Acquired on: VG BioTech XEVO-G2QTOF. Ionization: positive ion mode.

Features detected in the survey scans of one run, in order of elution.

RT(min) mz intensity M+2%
3.81 934.250 3.3e2 -
3.82 934.270 3.1e2 -
3.82 651.223 6.7e2 -
3.82 339.113 5.4e2 -
3.82 648.212 3.8e2 -
3.83 182.987 3.5e2 -
3.83 933.290 3.8e2 -
3.83 933.223 3.6e2 -
3.84 918.260 4.1e2 -
3.84 933.236 3.4e2 -
3.84 648.199 3.4e2 -
3.85 169.977 3.7e2 -
3.85 917.219 3.1e2 -
3.85 482.256 3.1e2 -
3.86 284.128 7.6e2 -
3.86 110.019 5.3e2 -
3.86 916.209 3.2e2 -
3.87 163.038 7.7e2 -
3.87 130.964 4.6e2 -
3.87 917.242 4.4e2 -
3.87 169.981 3.1e2 -
3.87 225.146 3.3e2 -
3.88 650.218 6.3e2 -
3.89 186.956 4.6e2 -
3.89 169.975 4.3e2 -
3.89 225.151 3.3e2 -
3.90 171.994 3.7e2 -
3.90 649.209 6.8e2 -
3.91 315.144 7.4e2 -
3.91 916.237 3.4e2 -
3.91 628.177 5.9e2 -
3.91 649.220 3.9e2 -
3.91 581.156 3.4e2 -
3.91 476.185 4.3e2 -
3.91 112.017 3.3e2 -
3.92 304.053 4.5e2 -
3.92 178.059 3.2e2 -
3.92 649.201 3.1e2 -
3.92 628.192 4.3e2 -
3.92 465.091 8.0e2 -
3.93 315.141 6.4e2 -
3.93 111.020 5.8e2 -
3.93 483.201 3.9e2 -
3.94 163.039 3.8e2 -
3.94 169.978 3.8e2 -
3.94 466.108 3.2e2 -
3.94 465.110 4.5e2 -
3.94 163.132 4.9e2 -
3.95 130.968 4.2e2 -
3.95 627.161 5.8e2 -
3.95 315.134 3.7e2 -
3.95 363.139 5.6e2 -
3.95 612.163 5.5e2 -
3.96 186.957 5.8e2 -
3.96 627.193 3.9e2 -
3.96 476.194 6.0e2 -
3.96 110.020 5.2e2 -
3.97 169.975 3.6e2 -
3.98 169.980 3.6e2 -
3.98 544.163 3.2e2 -
3.99 206.078 4.6e2 -
3.99 314.133 3.7e2 -
4.00 186.953 3.9e2 -
4.00 345.155 8.3e2 -
4.01 345.151 6.8e2 -
4.01 219.104 6.2e2 -
4.01 837.300 3.9e2 -
4.02 163.039 6.5e2 -
4.02 733.731 6.2e2 -
4.02 219.100 5.6e2 -
4.02 733.704 4.4e2 -
4.03 582.151 5.3e2 -
4.03 917.645 4.5e2 -
4.03 581.132 8.1e2 -
4.03 916.881 3.1e2 -
4.03 344.155 6.4e2 -
4.03 449.108 4.8e2 -
4.03 611.767 3.6e2 -
4.04 733.530 6.8e2 -
4.04 734.121 6.7e2 -
4.04 734.543 4.8e2 -
4.04 917.157 4.7e2 -
4.04 917.141 4.3e2 -
4.04 734.098 3.2e2 -
4.04 344.143 5.4e2 -
4.04 734.325 5.8e2 -
4.04 916.904 4.9e2 -
4.04 182.186 4.7e2 -
4.05 344.148 3.7e2 -
4.05 219.103 3.5e2 -
4.05 226.184 3.3e2 -
4.05 734.712 3.1e2 -
4.05 734.118 7.1e2 -
4.05 186.954 5.2e2 -
4.05 611.940 3.7e2 -
4.05 733.935 6.3e2 -
4.05 158.004 3.1e2 -
4.06 449.117 3.4e2 -
4.06 169.975 5.1e2 -
4.06 733.702 3.3e2 -
4.06 733.926 6.9e2 -
4.06 581.156 3.6e2 -
4.06 917.140 4.3e2 -
4.06 226.180 3.9e2 -
4.07 128.951 4.5e2 -
4.07 733.909 4.4e2 -
4.07 163.039 4.8e2 -
4.07 130.966 5.8e2 -
4.07 733.723 4.0e2 -
4.07 169.980 3.3e2 -
4.08 171.993 3.1e2 -
4.08 476.193 3.3e2 -
4.08 779.286 3.5e2 -
4.08 289.069 3.5e2 -
4.08 607.282 5.3e2 -
4.09 779.266 4.7e2 -
4.09 734.120 4.3e2 -
4.09 476.187 4.9e2 -
4.09 110.019 6.3e2 -
4.09 182.187 6.4e2 -
4.09 476.196 3.0e2 -
4.10 288.060 8.1e2 -
4.10 288.053 8.5e2 -
4.11 899.241 3.5e2 -
4.11 950.131 3.4e2 -
4.11 304.052 3.7e2 -
4.12 128.949 3.0e2 -
4.12 447.103 3.7e2 -
4.12 950.120 4.3e2 -
4.13 452.125 4.4e2 -
4.13 182.191 3.3e2 -
4.13 285.040 4.6e2 -
4.13 128.953 3.3e2 -
4.13 169.980 3.1e2 -
4.13 899.207 3.6e2 -
4.14 448.090 3.9e2 -
4.14 110.019 5.1e2 -
4.14 447.086 4.4e2 -
4.15 448.099 7.9e2 -
4.15 449.058 4.3e2 -
4.15 625.166 3.1e2 -
4.15 128.950 4.4e2 -
4.15 163.038 3.2e2 -
4.16 465.103 3.5e2 -
4.17 625.152 4.3e2 -
4.19 595.158 4.6e2 -
4.19 169.978 4.7e2 -
4.19 595.182 4.7e2 -
4.19 169.973 3.1e2 -
4.20 450.097 6.8e2 -
4.20 506.204 6.7e2 -
4.20 613.200 3.2e2 -
4.21 506.200 6.7e2 -
4.21 595.169 4.9e2 -
4.21 344.146 5.9e2 -
4.21 287.053 6.6e2 -
4.21 171.995 3.2e2 -
4.21 128.953 4.1e2 -
4.22 130.966 5.6e2 -
4.22 287.057 4.5e2 -
4.22 581.204 5.9e2 -
4.22 163.038 3.3e2 -
4.22 186.956 5.2e2 -
4.23 111.020 7.3e2 -
4.23 110.020 6.7e2 -
4.23 128.949 3.7e2 -
4.23 551.103 7.3e2 -
4.23 834.250 3.7e2 -
4.24 163.041 3.9e2 -
4.25 169.977 4.6e2 -
4.25 169.980 3.0e2 -
4.26 834.296 3.9e2 -
4.26 171.993 3.5e2 -
4.27 450.100 3.3e2 -
4.27 629.179 7.9e2 -
4.28 450.120 3.4e2 -
4.28 547.208 4.3e2 -
4.28 1173.413 3.3e2 -
4.28 1174.376 4.8e2 -
4.28 1173.387 6.5e2 -
4.28 763.147 3.1e2 -
4.29 109.101 3.2e2 -
4.29 255.159 3.9e2 -
4.29 110.022 3.7e2 -
4.30 530.220 6.4e2 -
4.30 591.164 4.8e2 -
4.30 530.196 4.5e2 -
4.30 163.041 4.1e2 -
4.30 483.210 3.5e2 -
4.30 1174.421 3.3e2 -
4.30 371.202 3.2e2 -
4.30 493.189 3.1e2 -
4.30 237.148 3.9e2 -
4.30 501.213 5.5e2 -
4.31 1174.391 3.1e2 -
4.31 169.979 3.4e2 -
4.31 186.955 3.8e2 -
4.31 483.208 3.6e2 -
4.31 255.163 3.2e2 -
4.32 511.211 3.1e2 -
